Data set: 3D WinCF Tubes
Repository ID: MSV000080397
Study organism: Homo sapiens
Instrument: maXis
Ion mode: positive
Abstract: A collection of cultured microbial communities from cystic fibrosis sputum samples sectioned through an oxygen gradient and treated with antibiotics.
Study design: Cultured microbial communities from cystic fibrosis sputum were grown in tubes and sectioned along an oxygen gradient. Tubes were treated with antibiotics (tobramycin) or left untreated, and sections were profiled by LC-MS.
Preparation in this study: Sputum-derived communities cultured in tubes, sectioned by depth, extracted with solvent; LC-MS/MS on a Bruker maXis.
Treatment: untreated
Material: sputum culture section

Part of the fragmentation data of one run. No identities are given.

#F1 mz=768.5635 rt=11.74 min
(164.0072, 31)|(195.0007, 15)|
(261.1493, 14)|(387.2892, 13)|
(579.4969, 13)|(626.5215, 13)|
(627.5421, 13)|(629.5210, 13)|
(633.5124, 13)|(766.5847, 100)

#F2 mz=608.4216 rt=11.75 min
(80.9439, 15)|(176.0446, 16)|
(311.3195, 13)|(371.3502, 14)|
(452.8568, 13)|(532.3792, 13)|
(565.2734, 13)|(565.4960, 13)|
(606.4900, 21)|(608.4249, 100)

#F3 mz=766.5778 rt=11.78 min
(101.0701, 14)|(132.1050, 14)|
(164.0067, 26)|(176.9924, 14)|
(195.0003, 23)|(625.5071, 18)|
(627.5419, 22)|(762.5038, 22)|
(763.5073, 18)|(766.5784, 100)

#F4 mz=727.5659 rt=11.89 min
(120.9658, 28)|(164.0063, 35)|
(197.0807, 100)|(301.1904, 25)|
(542.4906, 46)|(564.5032, 44)|
(585.4910, 23)|(586.4934, 52)|
(587.5074, 28)|(725.5605, 23)

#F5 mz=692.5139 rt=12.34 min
(199.1261, 51)|(440.9714, 36)|
(515.3528, 43)|(549.4855, 54)|
(550.5021, 80)|(559.3538, 39)|
(686.7904, 43)|(689.3558, 41)|
(690.4848, 56)|(692.5150, 100)

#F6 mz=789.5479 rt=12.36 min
(184.0132, 10)|(184.0706, 18)|
(279.0861, 24)|(297.1013, 16)|
(326.8762, 12)|(354.1658, 14)|
(647.6081, 10)|(730.5551, 16)|
(786.5760, 15)|(789.5459, 100)

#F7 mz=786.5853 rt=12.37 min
(184.0740, 44)|(215.1445, 30)|
(243.0624, 24)|(279.0888, 73)|
(297.0946, 100)|(298.1457, 26)|
(353.1605, 49)|(729.5297, 36)|
(784.5784, 29)|(786.5833, 34)

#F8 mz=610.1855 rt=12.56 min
(149.0447, 32)|(222.0858, 24)|
(239.0978, 30)|(285.0126, 86)|
(286.0076, 22)|(299.0648, 54)|
(355.0722, 100)|(356.0686, 43)|
(358.0622, 20)|(419.0061, 27)

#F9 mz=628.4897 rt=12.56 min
(116.0724, 10)|(120.9828, 10)|
(257.0562, 8)|(545.3591, 10)|
(560.5011, 100)|(560.5849, 11)|
(561.2943, 10)|(561.5059, 59)|
(562.5067, 13)|(591.0224, 10)

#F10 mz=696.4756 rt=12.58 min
(200.1259, 7)|(291.9382, 8)|
(545.3713, 7)|(560.5035, 100)|
(560.6102, 14)|(561.5073, 50)|
(562.5122, 14)|(575.5028, 10)|
(576.4924, 9)|(680.6000, 9)

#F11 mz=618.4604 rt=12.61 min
(217.1231, 12)|(269.0027, 14)|
(302.0612, 16)|(388.0780, 14)|
(482.3831, 17)|(492.6666, 14)|
(560.5042, 100)|(561.5081, 32)|
(615.5874, 27)|(616.5745, 15)

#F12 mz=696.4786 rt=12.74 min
(152.0705, 10)|(181.0488, 24)|
(209.0819, 14)|(235.0591, 36)|
(253.0683, 58)|(263.1052, 10)|
(327.1447, 14)|(560.5029, 100)|
(561.5036, 31)|(562.5197, 15)

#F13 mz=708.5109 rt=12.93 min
(495.2654, 42)|(496.2769, 33)|
(551.3340, 72)|(552.3372, 40)|
(564.5025, 23)|(607.3895, 100)|
(608.3951, 25)|(663.4543, 63)|
(664.4609, 28)|(705.5122, 28)

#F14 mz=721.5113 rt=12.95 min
(127.1492, 8)|(282.2734, 8)|
(542.4888, 10)|(551.3292, 8)|
(577.5189, 12)|(591.4968, 11)|
(592.4883, 9)|(607.3950, 10)|
(666.4841, 9)|(685.4371, 100)

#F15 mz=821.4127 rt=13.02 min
(154.1296, 13)|(155.0936, 12)|
(155.1169, 18)|(162.1016, 38)|
(685.4382, 100)|(686.4471, 37)|
(686.6166, 17)|(760.4604, 13)|
(760.4988, 16)|(764.6102, 12)

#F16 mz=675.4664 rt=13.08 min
(87.0404, 19)|(203.1234, 19)|
(216.9206, 36)|(258.9966, 18)|
(439.2075, 25)|(495.2635, 77)|
(538.4897, 30)|(551.3251, 100)|
(607.3922, 73)|(663.4536, 43)

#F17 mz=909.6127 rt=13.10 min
(124.0864, 9)|(124.1051, 9)|
(158.9579, 8)|(206.1363, 10)|
(216.9210, 9)|(245.1408, 8)|
(246.1667, 11)|(247.1661, 100)|
(249.1570, 27)|(740.5197, 13)

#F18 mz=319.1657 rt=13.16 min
(184.8860, 11)|(211.1185, 11)|
(213.1136, 16)|(214.1127, 11)|
(225.1086, 13)|(236.1077, 12)|
(237.1117, 21)|(249.1235, 11)|
(267.9917, 14)|(319.1646, 100)
